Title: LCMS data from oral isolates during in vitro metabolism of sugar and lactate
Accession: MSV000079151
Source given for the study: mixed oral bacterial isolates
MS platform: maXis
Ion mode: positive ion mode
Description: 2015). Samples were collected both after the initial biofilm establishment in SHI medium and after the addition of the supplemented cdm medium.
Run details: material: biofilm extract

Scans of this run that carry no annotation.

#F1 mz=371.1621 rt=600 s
<mz_values>371.162 283.262 352.329 331.123 336.298 287.330 162.942 267.139 328.934 173.159 231.186 306.309 312.990 198.191 140.100 172.953 211.170 223.170 284.267 357.165 355.220 155.143 346.213 309.239 369.299 325.209 118.028 368.274</mz_values>
<intensity_values>999 211 126 122 118 117 106 106 106 103 103 98 98 93 90 90 88 87 87 85 84 82 82 80 80 79 77 77</intensity_values>

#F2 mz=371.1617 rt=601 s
<mz_values>371.161 283.260 153.004 352.317 355.224 148.058 354.282 264.268 310.320 333.298 365.825 277.300 107.083 345.836 332.060 135.115 102.926 163.067 149.007 180.957 319.293 354.338 244.217 272.104 298.078 198.185 235.111 355.882</mz_values>
<intensity_values>999 155 115 104 91 89 88 86 81 81 81 79 77 73 72 71 69 68 65 65 65 64 63 63 63 62 62 62</intensity_values>

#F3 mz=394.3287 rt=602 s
<mz_values>394.328 392.315 170.899 337.204 149.024 371.274 373.938 358.327 252.225 198.966 388.821 268.135 380.777 124.987 234.222 195.127 211.204 129.013 239.259 293.193 216.106 305.245 153.161 313.198 355.188 338.207 195.158 327.785</mz_values>
<intensity_values>999 276 148 144 135 130 113 111 109 107 107 106 102 95 95 93 93 91 90 90 88 86 84 84 81 79 77 77</intensity_values>

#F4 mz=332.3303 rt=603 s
<mz_values>332.332 240.272 241.278 273.168 257.101 107.092 268.174 316.164 315.263 315.224 91.059 148.075 147.116 279.210 185.036 239.167 302.269 117.068 81.089 214.913 265.252 220.143 248.253 314.297 205.167 297.277 298.232 313.209</mz_values>
<intensity_values>999 241 100 100 96 95 92 90 87 86 76 76 75 75 73 72 72 70 67 67 67 65 65 63 62 59 54 54</intensity_values>

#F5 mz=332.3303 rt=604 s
<mz_values>332.329 91.052 329.100 117.069 311.077 315.252 151.097 177.002 240.269 315.193 152.982 257.089 259.715 150.062 325.055 317.165 313.304 209.104 275.120 315.281 317.101 156.086 329.248 329.306 234.958 240.152 279.190 259.927</mz_values>
<intensity_values>999 138 78 73 71 69 64 64 64 63 62 62 62 59 57 54 51 50 50 50 50 47 47 47 46 45 45 43</intensity_values>

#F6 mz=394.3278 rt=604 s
<mz_values>394.328 392.310 127.076 268.128 380.267 149.015 184.070 382.178 304.177 219.139 392.220 180.965 257.053 320.299 192.926 379.219 160.072 197.137 297.045 374.918 392.373 155.917 272.967 268.304 360.049 374.961 217.987 236.188</mz_values>
<intensity_values>999 550 155 138 138 125 125 125 119 118 116 112 110 108 106 106 104 104 99 97 97 93 93 91 89 89 87 87</intensity_values>

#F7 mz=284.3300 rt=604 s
<mz_values>284.330 269.246 282.168 279.074 133.103 252.718 208.170 265.093 282.281 130.999 167.084 216.896 134.102 253.135 176.910 212.017 151.151 243.016 269.282 282.211 123.114 216.036 247.243 268.314 190.959 259.113 264.243 275.809</mz_values>
<intensity_values>999 157 102 89 88 83 81 80 80 79 79 72 71 71 70 66 62 58 55 52 50 50 50 49 48 48 45 43</intensity_values>

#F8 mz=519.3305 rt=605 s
<mz_values>365.158 519.328 240.001 517.251 181.814 302.069 363.869 133.087 516.241 137.130 366.159 399.120 296.679 188.102 422.728 227.195 321.160 471.816 122.095 177.111 218.113 389.182 367.225 173.136 239.942 264.268 372.183 376.255</mz_values>
<intensity_values>999 614 170 158 156 141 128 122 117 111 107 107 106 104 104 102 102 100 98 98 98 98 96 93 91 91 91 91</intensity_values>

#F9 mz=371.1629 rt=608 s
<mz_values>371.164 369.155 172.942 369.234 262.253 208.991 154.930 198.965 177.169 301.145 339.297 355.227 233.070 174.972 354.344 349.203 156.941 120.929 335.169 335.301 146.062 236.206 363.755 369.113 351.154 285.269 190.954 109.115</mz_values>
<intensity_values>999 252 181 171 140 137 135 135 128 125 118 117 110 105 105 103 100 98 98 98 96 96 96 96 95 93 91 90</intensity_values>

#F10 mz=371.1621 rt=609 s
<mz_values>371.163 369.246 369.158 277.158 184.072 283.265 290.229 302.141 210.973 259.046 351.258 355.285 154.933 334.321 124.996 190.955 122.104 163.145 369.209 162.947 104.109 124.082 136.919 333.129 174.974 335.212 362.766 301.143</mz_values>
<intensity_values>999 159 121 100 93 88 85 83 81 81 80 76 75 74 72 72 70 69 69 67 66 66 66 65 64 64 64 61</intensity_values>

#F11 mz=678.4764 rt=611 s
<mz_values>678.476 184.071 618.172 319.217 371.161 147.075 219.126 307.134 247.206 139.078 298.863 616.163 314.018 397.251 339.155 370.217 133.098 214.007 367.190 372.167 362.240 634.500 350.183 331.241 177.110 342.162 451.176 281.133</mz_values>
<intensity_values>999 302 261 233 228 212 194 191 166 150 150 138 131 131 129 129 127 127 127 127 122 120 115 111 108 108 106 104</intensity_values>

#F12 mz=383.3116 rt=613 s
<mz_values>383.311 233.191 155.000 185.155 252.971 360.193 301.140 127.052 194.109 283.262 363.259 269.944 122.106 328.167 268.962 136.120 239.206 337.221 208.960 219.136 249.901 243.125 235.102 272.012 380.327 284.255 355.215 371.765</mz_values>
<intensity_values>999 98 97 92 90 84 80 79 79 78 78 76 75 74 72 71 71 70 66 65 63 61 59 59 59 58 57 57</intensity_values>

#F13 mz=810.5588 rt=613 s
<mz_values>810.555 184.073 247.208 133.084 291.234 146.976 177.111 371.162 808.586 273.220 617.206 104.111 451.176 163.115 172.177 159.120 381.033 648.159 148.196 99.076 147.085 135.080 176.099 450.215 632.120 115.056 386.923 542.508</mz_values>
<intensity_values>999 975 544 455 252 232 228 199 192 186 186 172 148 146 141 139 137 137 135 133 133 128 128 128 128 126 126 122</intensity_values>

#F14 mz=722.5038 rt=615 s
<mz_values>722.505 371.162 247.205 184.072 705.482 177.129 291.231 578.562 707.494 335.264 383.309 137.133 146.977 147.080 177.111 434.366 397.239 452.965 491.205 245.187 263.096 542.489 692.128 389.174 442.290 373.165 421.291 719.527</mz_values>
<intensity_values>999 216 177 168 136 98 90 83 76 75 70 69 68 68 64 62 59 58 58 57 56 56 55 53 53 52 52 52</intensity_values>

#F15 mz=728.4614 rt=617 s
<mz_values>728.461 371.156 589.552 725.546 383.322 725.493 726.321 177.111 347.976 726.556 401.196 224.158 146.983 726.915 308.292 392.105 505.316 353.269 156.073 287.153 544.501 590.568 365.346 591.560 220.084 367.157 684.430 365.121</mz_values>
<intensity_values>999 249 170 143 117 101 90 89 89 86 85 84 77 77 76 76 76 74 73 73 73 73 70 70 69 69 69 68</intensity_values>

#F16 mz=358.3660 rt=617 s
<mz_values>358.367 340.357 117.078 110.014 301.181 184.072 188.017 245.224 167.995 199.037 125.130 315.344 339.224 239.232 267.123 327.652 245.891 309.176 338.013 314.349 213.170 341.189 154.977 279.230 356.073 341.957 356.289 152.100</mz_values>
<intensity_values>999 289 128 126 118 114 110 106 105 105 101 99 99 95 95 95 93 91 87 83 81 81 79 79 77 75 75 72</intensity_values>

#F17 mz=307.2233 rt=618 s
<mz_values>307.223 149.025 261.860 305.243 137.009 167.035 161.095 105.073 227.198 288.200 199.169 151.146 251.197 219.890 109.101 305.155 174.044 262.732 168.947 218.072 264.271 304.235 187.143 264.967 267.152 211.207 265.235 289.146</mz_values>
<intensity_values>999 255 144 134 132 126 116 114 110 110 108 106 106 104 102 100 98 98 94 94 92 90 86 84 84 82 82 82</intensity_values>

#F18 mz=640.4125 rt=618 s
<mz_values>640.409 371.164 364.276 267.117 571.125 637.359 638.518 557.184 631.190 250.209 239.142 155.067 234.094 621.940 188.066 486.199 268.962 279.111 431.165 135.041 438.194 616.182 171.060 274.144 427.368 432.061 482.223 637.871</mz_values>
<intensity_values>999 113 108 94 91 91 90 87 87 83 81 79 78 78 76 76 74 74 74 72 72 72 70 70 70 70 70 70</intensity_values>

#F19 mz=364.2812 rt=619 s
<mz_values>364.280 226.949 277.257 131.069 347.223 199.185 357.090 345.262 169.097 251.193 207.022 349.289 129.056 270.238 329.193 307.224 348.283 362.335 304.187 305.210 347.175 196.214 303.224 325.216 326.253 291.191 304.953 360.400</mz_values>
<intensity_values>999 87 79 76 75 74 69 64 59 59 55 54 52 52 52 50 50 50 47 47 46 44 44 42 42 41 41 36</intensity_values>

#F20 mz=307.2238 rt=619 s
<mz_values>307.223 305.160 264.264 149.027 158.962 276.999 95.086 264.999 304.242 247.239 273.214 268.981 237.148 267.188 171.109 289.244 250.212 246.109 122.069 298.957 161.054 229.993 287.007 259.075 212.930</mz_values>
<intensity_values>999 303 173 74 74 74 73 65 63 62 59 58 56 55 52 52 50 49 48 47 45 41 41 32 29</intensity_values>

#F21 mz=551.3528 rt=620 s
<mz_values>551.355 425.204 458.188 465.250 171.062 128.042 494.873 205.041 239.148 480.086 321.973 425.258 343.101 458.307 549.135 127.034 397.176 549.256 188.072 382.291 499.300 540.297 142.058 331.155 494.240 236.964 507.266 185.077</mz_values>
<intensity_values>999 162 115 107 95 91 90 88 88 85 84 84 81 81 81 80 80 80 78 78 78 78 77 77 77 76 74 73</intensity_values>

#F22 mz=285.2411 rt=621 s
<mz_values>135.116 239.234 250.224 228.232 109.099 249.220 267.228 123.114 229.084 165.132 144.927 231.207 247.253 248.250 175.148 167.020 153.127 183.128 177.162 285.241 179.140 268.294 197.866 265.252 195.171 169.118 264.120 184.069</mz_values>
<intensity_values>999 989 931 911 863 853 834 776 766 698 679 679 669 669 650 621 601 582 572 572 562 543 533 533 524 495 495 485</intensity_values>

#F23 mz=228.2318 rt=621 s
<mz_values>228.230 105.071 116.108 204.160 210.991 209.069 151.146 177.079 191.107 199.082 102.089 125.072 143.083 130.122 131.001 142.938 202.966 203.933 185.938 226.187</mz_values>
<intensity_values>999 130 130 128 125 111 107 104 104 104 102 102 102 94 92 88 65 52 46 44</intensity_values>

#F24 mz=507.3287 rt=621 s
<mz_values>507.329 371.157 381.183 243.117 505.411 262.127 421.217 199.099 142.065 392.668 227.126 274.994 373.165 173.075 359.955 184.072 215.090 489.303 442.173 164.922 249.153 289.809 490.663 245.097 239.216 435.220 246.109 304.908</mz_values>
<intensity_values>999 174 135 124 118 108 99 97 92 91 88 83 81 79 79 77 77 77 76 73 73 73 72 71 69 68 65 65</intensity_values>

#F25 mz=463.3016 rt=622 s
<mz_values>463.303 215.085 377.191 401.156 149.017 217.098 386.196 441.164 264.779 393.161 303.152 394.088 259.978 169.030 171.060 241.059 337.159 350.186 427.121 115.071 327.033 416.336 246.119 179.108 245.072 332.126 416.827 156.076</mz_values>
<intensity_values>999 161 140 112 108 101 98 96 95 93 88 88 87 85 85 85 84 82 80 79 79 79 77 75 74 74 74 72</intensity_values>

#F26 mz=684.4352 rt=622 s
<mz_values>684.436 339.217 313.093 586.391 184.075 339.166 371.164 477.016 656.173 323.009 365.148 372.870 658.170 213.906 414.318 597.010 364.279 391.185 404.159 639.338 284.085 291.236 556.864 321.891 443.249 479.168 280.264 372.183</mz_values>
<intensity_values>999 249 191 157 155 147 147 147 147 144 144 144 144 139 139 139 136 136 136 136 134 128 126 121 121 121 118 118</intensity_values>

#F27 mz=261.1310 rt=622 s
<mz_values>261.131 149.011 151.010 243.229 191.102 223.046 131.001 149.136 106.047 163.143 187.029 156.046 244.994 259.123 231.250 184.953</mz_values>
<intensity_values>999 157 150 142 127 125 112 107 105 105 101 99 95 80 52 49</intensity_values>

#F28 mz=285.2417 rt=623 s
<mz_values>267.224 283.228 231.203 285.241 98.991 147.116 283.307 139.109 149.136 269.174 109.101 184.953 111.113 248.243 119.081 222.015 273.145 189.047 239.234 259.046 177.111 191.179 257.229 187.163 221.233 169.120 249.920 264.130</mz_values>
<intensity_values>999 668 628 587 506 500 479 466 445 439 425 425 418 418 412 398 398 385 385 385 378 371 371 358 351 344 344 344</intensity_values>

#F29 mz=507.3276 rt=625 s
<mz_values>507.328 155.069 421.221 259.112 262.101 360.169 381.182 504.359 395.747 107.966 127.036 382.200 247.158 276.238 505.323 126.090 504.323 218.083 282.943 288.926 122.018 156.075 238.218 414.297 479.815 137.109 361.136 230.102</mz_values>
<intensity_values>999 71 35 32 32 30 29 27 26 26 26 25 25 24 24 24 24 23 23 23 23 23 23 22 22 21 21 21</intensity_values>

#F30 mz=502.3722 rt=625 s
<mz_values>485.346 502.372 359.206 486.349 291.236 133.085 360.206 177.109 165.094 121.063 107.966 122.067 254.142 253.150 197.198 149.131 284.010 336.928 381.191 103.059 339.143 128.988 265.170 135.075 170.026 135.112 292.237 444.865</mz_values>
<intensity_values>999 688 553 300 230 218 216 210 163 150 139 139 137 134 130 124 117 113 113 112 110 108 108 106 106 104 102 102</intensity_values>

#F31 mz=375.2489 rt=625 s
<mz_values>375.250 346.079 373.157 299.245 248.131 109.101 340.219 373.196 373.278 274.908 313.124 255.961 357.241 185.096 255.046 372.738 373.384 257.101 373.230 200.064 354.693 125.090 247.164 278.977 318.706 359.249 372.159 170.992</mz_values>
<intensity_values>999 127 92 83 79 76 76 75 75 73 71 70 70 68 68 67 67 65 65 64 63 62 62 59 59 59 59 58</intensity_values>

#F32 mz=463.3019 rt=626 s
<mz_values>463.302 111.042 377.196 204.040 424.147 105.071 261.107 294.232 127.038 295.081 422.364 188.067 173.122 378.205 148.072 389.225 401.167 215.137 289.153 355.233 429.206 433.086 420.193 425.786 208.193 218.098 341.079 142.081</mz_values>
<intensity_values>999 60 52 39 37 36 36 35 34 32 32 31 30 30 30 30 30 29 29 29 29 29 29 29 28 28 28 27</intensity_values>

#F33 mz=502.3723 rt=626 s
<mz_values>485.346 359.204 502.371 247.202 165.092 121.067 486.351 336.264 209.114 291.229 147.078 360.206 240.004 177.113 166.094 133.091 253.151 456.241 148.082 345.185 449.991 103.057 480.068 499.358 183.100 227.123 269.823 427.063</mz_values>
<intensity_values>999 524 480 216 201 188 185 156 145 143 140 135 125 122 108 103 103 103 100 100 100 98 98 97 95 95 95 95</intensity_values>

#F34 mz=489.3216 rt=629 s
<mz_values>489.323 321.135 336.268 322.143 298.671 133.089 242.161 277.214 422.736 322.719 346.164 428.136 281.200 394.759 431.863 121.065 343.219 447.002 369.419 280.943 398.290 185.079 365.136 405.715 429.042 387.145 267.269 356.910</mz_values>
<intensity_values>999 678 222 214 184 178 143 139 139 135 135 133 126 126 122 120 118 116 113 111 109 105 105 105 105 103 101 101</intensity_values>

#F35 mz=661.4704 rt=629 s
<mz_values>415.250 661.478 475.255 476.268 133.084 184.075 133.105 354.214 177.116 599.192 643.450 124.994 538.187 654.409 602.184 618.180 178.112 627.026 123.081 578.718 331.220 431.095 636.159 491.266 519.141 298.160 493.207 627.300</mz_values>
<intensity_values>999 608 405 369 315 297 261 250 243 224 224 221 217 206 203 203 199 199 192 192 188 188 188 185 185 181 181 181</intensity_values>

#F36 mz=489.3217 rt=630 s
<mz_values>489.319 321.130 268.978 193.097 321.830 393.252 111.042 171.062 322.155 310.064 461.718 245.000 419.281 436.880 168.932 158.957 278.948 351.273 235.114 411.236 135.004 239.825 132.098 375.284 487.291 294.205 432.309 440.841</mz_values>
<intensity_values>999 707 151 147 147 143 141 139 133 127 125 123 121 121 119 115 115 111 107 107 105 105 103 97 97 95 95 95</intensity_values>

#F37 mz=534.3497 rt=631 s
<mz_values>365.160 534.349 366.165 170.195 295.160 283.810 111.045 138.971 373.230 179.018 242.174 362.793 377.228 399.124 473.263 503.570 440.357 277.188 132.075 365.114 437.200 131.072 464.186 335.988 367.210 510.203 238.915 328.948</mz_values>
<intensity_values>999 689 601 174 166 161 159 156 151 144 144 144 144 141 141 139 136 131 126 124 121 119 116 108 108 108 98 98</intensity_values>

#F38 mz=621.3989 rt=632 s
<mz_values>621.399 453.209 618.441 618.181 455.984 540.005 454.218 619.183 559.168 560.169 475.999 331.953 457.984 619.456 323.254 290.924 245.938 269.934 617.427 324.259 182.971 186.975 231.205 359.259 521.894 399.775 423.239 465.236</mz_values>
<intensity_values>999 460 126 121 115 101 100 99 82 80 67 66 65 62 59 56 55 54 54 53 50 49 49 49 49 48 48 48</intensity_values>

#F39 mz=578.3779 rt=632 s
<mz_values>409.184 578.375 410.191 411.179 163.036 575.395 107.085 502.344 250.278 390.976 146.059 128.116 276.146 461.180 575.444 257.130 318.966 562.064 331.264 406.004 215.210 175.145 525.798 351.079 400.909 564.763 457.180 550.166</mz_values>
<intensity_values>999 640 244 127 94 84 83 82 80 78 74 73 73 71 71 69 69 69 68 66 65 63 62 60 58 58 57 57</intensity_values>

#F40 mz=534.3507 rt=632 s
<mz_values>365.158 534.349 366.161 225.135 166.081 255.103 305.165 276.047 232.136 142.015 225.225 133.087 371.178 293.213 427.125 312.899 339.792 399.914 171.060 365.958 457.184 380.288 302.684 522.385 337.242 277.101 306.250 367.158</mz_values>
<intensity_values>999 512 293 113 102 93 93 92 88 87 80 75 75 74 74 70 70 69 67 67 67 65 64 62 61 60 60 60</intensity_values>

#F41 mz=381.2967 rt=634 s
<mz_values>381.297 371.263 180.953 185.079 376.259 184.067 189.153 357.259 151.055 324.256 130.996 255.151 269.095 339.225 189.000 363.327 243.984 285.104 345.232 357.195 375.239 372.785 290.910 372.278 190.998 195.127 208.965 303.186</mz_values>
<intensity_values>999 74 58 50 44 44 44 43 42 41 40 40 38 37 37 36 36 34 34 34 34 33 31 31 30 30 30 30</intensity_values>

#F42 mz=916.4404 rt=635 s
<mz_values>616.177 617.177 618.178 557.158 614.184 634.184 616.250 618.272 519.291 616.295 614.077 615.177 261.213 333.064 657.240 635.190 620.361 188.066 324.238 502.575 544.505 315.160 821.103 346.253 628.391 892.184 914.632 262.223</mz_values>
<intensity_values>999 813 146 98 80 78 73 70 59 59 57 54 51 51 51 50 48 46 46 46 46 45 45 44 44 43 43 42</intensity_values>

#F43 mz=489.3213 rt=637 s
<mz_values>489.321 321.134 322.139 50.061 160.118 142.094 323.137 438.186 301.150 483.341 234.036 248.075 471.294 159.999 142.938 265.038 265.274 310.075 367.313 487.377 196.939 486.493 205.098 225.136 478.341 188.105 239.149 445.952</mz_values>
<intensity_values>999 759 90 80 61 58 58 52 51 51 50 50 50 49 48 48 48 48 48 48 47 47 46 45 45 45 45 45</intensity_values>

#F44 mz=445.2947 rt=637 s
<mz_values>445.296 277.108 279.103 278.111 125.003 238.243 160.077 400.937 443.324 191.006 345.233 169.084 237.957 385.309 285.134 311.154 374.061 135.018 297.244 331.894 360.076 370.949 364.275 393.319 402.112 361.197 442.328 375.227</mz_values>
<intensity_values>999 597 194 137 131 109 105 102 102 100 100 98 96 96 90 90 89 87 87 87 85 85 83 83 79 76 76 74</intensity_values>

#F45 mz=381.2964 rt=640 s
<mz_values>381.299 379.311 300.189 354.331 379.714 239.127 172.960 379.362 180.952 371.267 379.455 198.967 371.316 229.165 359.302 195.119 216.949 347.290 251.194 341.252 359.178 306.104 306.925 379.222 363.190 223.117 375.248 250.882</mz_values>
<intensity_values>999 971 170 159 136 131 129 129 127 124 124 117 117 113 110 108 108 108 104 99 99 97 97 97 94 92 92 90</intensity_values>

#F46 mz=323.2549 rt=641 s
<mz_values>323.254 321.248 186.222 307.280 123.117 301.133 174.063 175.108 318.029 133.103 258.231 307.251 218.839 305.280 176.144 249.188 284.272 139.034 299.094 277.088 190.959 240.121 304.905 165.071 273.007 195.119 287.708 206.930</mz_values>
<intensity_values>999 410 188 175 159 155 152 150 148 143 141 141 137 128 125 125 125 123 121 119 114 110 105 103 99 96 96 94</intensity_values>

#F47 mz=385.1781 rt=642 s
<mz_values>385.178 193.147 303.189 198.967 383.254 210.183 170.068 132.988 321.239 328.199 341.236 383.212 328.087 296.193 351.172 365.182 188.045 211.173 321.317 184.096 193.957 246.940 141.161 302.176 324.324 288.954 366.251 369.106</mz_values>
<intensity_values>999 132 132 128 128 126 124 119 119 119 113 113 109 107 103 103 101 101 99 95 93 93 89 89 89 84 84 82</intensity_values>

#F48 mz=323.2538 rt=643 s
<mz_values>323.255 321.243 166.091 304.239 252.118 151.097 197.140 303.226 198.219 102.052 182.157 249.194 186.221 285.111 306.257 289.264 310.131 321.292 284.269 137.107 149.024 260.905 295.095 317.179 277.092 304.971 279.233 320.879</mz_values>
<intensity_values>999 409 132 114 112 100 98 98 90 87 83 83 81 80 80 78 76 76 69 65 63 62 60 60 58 56 54 54</intensity_values>

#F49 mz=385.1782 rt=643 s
<mz_values>385.177 331.206 133.068 232.964 173.128 383.284 239.238 288.116 353.325 243.205 93.058 309.137 363.240 144.980 362.357 177.010 226.055 137.135 354.301 367.328 369.113 383.338 112.991 328.901 345.056 151.048 313.201 325.231</mz_values>
<intensity_values>999 159 133 131 121 119 109 107 107 102 100 100 97 96 96 94 94 90 90 90 88 88 84 80 78 72 72 72</intensity_values>

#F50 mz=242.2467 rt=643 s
<mz_values>242.246 209.138 159.123 121.100 171.979 205.064 221.150 156.091 158.084 137.053 240.195 101.950 240.229 214.971 195.119</mz_values>
<intensity_values>999 169 166 151 133 133 127 124 124 120 118 100 95 91 71</intensity_values>

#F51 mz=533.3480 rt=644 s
<mz_values>533.348 365.160 245.073 366.164 258.033 343.183 367.151 261.130 397.174 362.108 357.237 217.107 265.164 292.241 274.197 307.908 309.203 400.404 437.159 225.130 155.067 346.165 368.168 466.155 530.406 531.022 366.921 531.336</mz_values>
<intensity_values>999 696 148 122 98 98 95 90 89 79 77 75 73 73 72 72 70 70 70 69 66 66 66 66 66 66 65 65</intensity_values>
